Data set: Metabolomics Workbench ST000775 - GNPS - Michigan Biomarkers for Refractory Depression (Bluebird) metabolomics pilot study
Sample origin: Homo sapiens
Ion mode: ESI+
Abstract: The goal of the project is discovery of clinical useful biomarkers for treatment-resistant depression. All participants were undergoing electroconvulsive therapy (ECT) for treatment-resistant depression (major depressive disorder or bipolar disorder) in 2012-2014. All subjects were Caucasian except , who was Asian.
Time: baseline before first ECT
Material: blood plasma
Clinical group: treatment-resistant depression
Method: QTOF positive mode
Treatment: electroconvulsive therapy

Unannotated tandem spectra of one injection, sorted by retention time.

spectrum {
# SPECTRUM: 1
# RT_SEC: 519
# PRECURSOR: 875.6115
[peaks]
[116.9685 4]
[184.0732 5]
[195.0360 61]
[575.4977 10]
[575.5260 6]
[576.5137 18]
[577.5203 4]
[578.5251 9]
[601.5150 9]
[602.5385 13]
[692.5977 6]
[817.6812 5]
[857.5875 12]
[875.6137 100]
}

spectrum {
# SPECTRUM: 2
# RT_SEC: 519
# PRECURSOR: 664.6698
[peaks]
[59.0629 14]
[278.2843 4]
[279.2885 8]
[280.2923 4]
[367.3327 1]
[495.2591 2]
[496.2779 2]
[606.6197 4]
[616.6122 2]
[628.6231 5]
[629.5259 2]
[644.5943 2]
[646.6368 39]
[664.6675 100]
}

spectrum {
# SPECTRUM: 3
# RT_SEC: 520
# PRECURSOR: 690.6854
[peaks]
[59.0628 12]
[184.0795 1]
[337.2766 1]
[337.2985 1]
[369.3567 1]
[393.3386 2]
[542.3603 1]
[575.5104 1]
[632.6179 2]
[655.5677 3]
[672.6024 1]
[673.5305 1]
[688.4537 2]
[690.6801 100]
}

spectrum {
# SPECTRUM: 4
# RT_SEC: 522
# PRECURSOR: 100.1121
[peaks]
[53.0442 5]
[55.0573 100]
[83.0874 74]
[100.1143 54]
}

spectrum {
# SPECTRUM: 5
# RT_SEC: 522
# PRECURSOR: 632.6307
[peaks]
[262.2503 1]
[263.2608 1]
[264.2788 1]
[266.2844 16]
[268.2957 2]
[284.2962 3]
[286.3094 1]
[366.3794 2]
[614.6207 26]
[630.6091 1]
[632.6298 100]
}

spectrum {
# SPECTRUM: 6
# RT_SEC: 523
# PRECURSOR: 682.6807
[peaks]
[59.0626 15]
[488.9649 2]
[496.2493 1]
[497.2609 1]
[553.3361 4]
[606.6346 3]
[609.3922 4]
[609.4274 1]
[619.6309 3]
[624.6116 3]
[647.5608 1]
[665.4542 13]
[665.5013 2]
[682.6805 100]
}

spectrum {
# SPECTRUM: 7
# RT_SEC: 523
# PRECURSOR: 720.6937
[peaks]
[59.0628 10]
[184.0728 4]
[264.2592 1]
[369.3547 10]
[579.5334 24]
[605.5286 1]
[621.6322 1]
[633.6383 2]
[644.6310 4]
[703.4897 1]
[703.5477 2]
[703.5875 1]
[718.4036 1]
[720.6937 100]
}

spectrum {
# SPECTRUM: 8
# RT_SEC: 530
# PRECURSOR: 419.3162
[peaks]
[71.0884 26]
[85.1031 13]
[127.1501 19]
[149.0244 81]
[195.0387 17]
[275.1643 24]
[293.1703 11]
[314.9850 52]
[315.0017 18]
[340.9435 12]
[359.0355 13]
[384.3152 28]
[402.3426 11]
[419.3130 100]
}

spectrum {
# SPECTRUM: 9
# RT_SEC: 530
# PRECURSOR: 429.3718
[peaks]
[149.0953 2]
[163.1109 3]
[165.0910 20]
[175.1105 2]
[177.0911 2]
[191.1056 2]
[195.0348 6]
[201.1227 2]
[205.1202 3]
[310.9975 2]
[329.0049 2]
[371.0549 14]
[383.3298 5]
[429.3701 100]
}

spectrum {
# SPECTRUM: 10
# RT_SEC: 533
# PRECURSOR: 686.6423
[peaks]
[195.0325 1]
[413.2950 1]
[495.4682 1]
[497.4320 1]
[503.3198 1]
[523.4714 3]
[651.5647 1]
[656.9977 3]
[669.6031 1]
[684.4417 1]
[686.6338 100]
}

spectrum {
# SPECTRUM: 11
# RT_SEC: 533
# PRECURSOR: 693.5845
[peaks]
[59.0624 5]
[195.0329 1]
[245.1122 1]
[245.2592 2]
[394.3301 2]
[429.3840 3]
[579.5510 2]
[618.0171 5]
[635.5386 24]
[636.0076 2]
[658.3731 3]
[658.5669 4]
[675.6444 2]
[693.5817 100]
}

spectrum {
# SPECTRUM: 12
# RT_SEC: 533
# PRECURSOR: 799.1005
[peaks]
[217.0176 58]
[393.0388 3]
[411.0463 100]
[587.0645 4]
[605.0758 30]
[781.0632 3]
[799.1003 19]
}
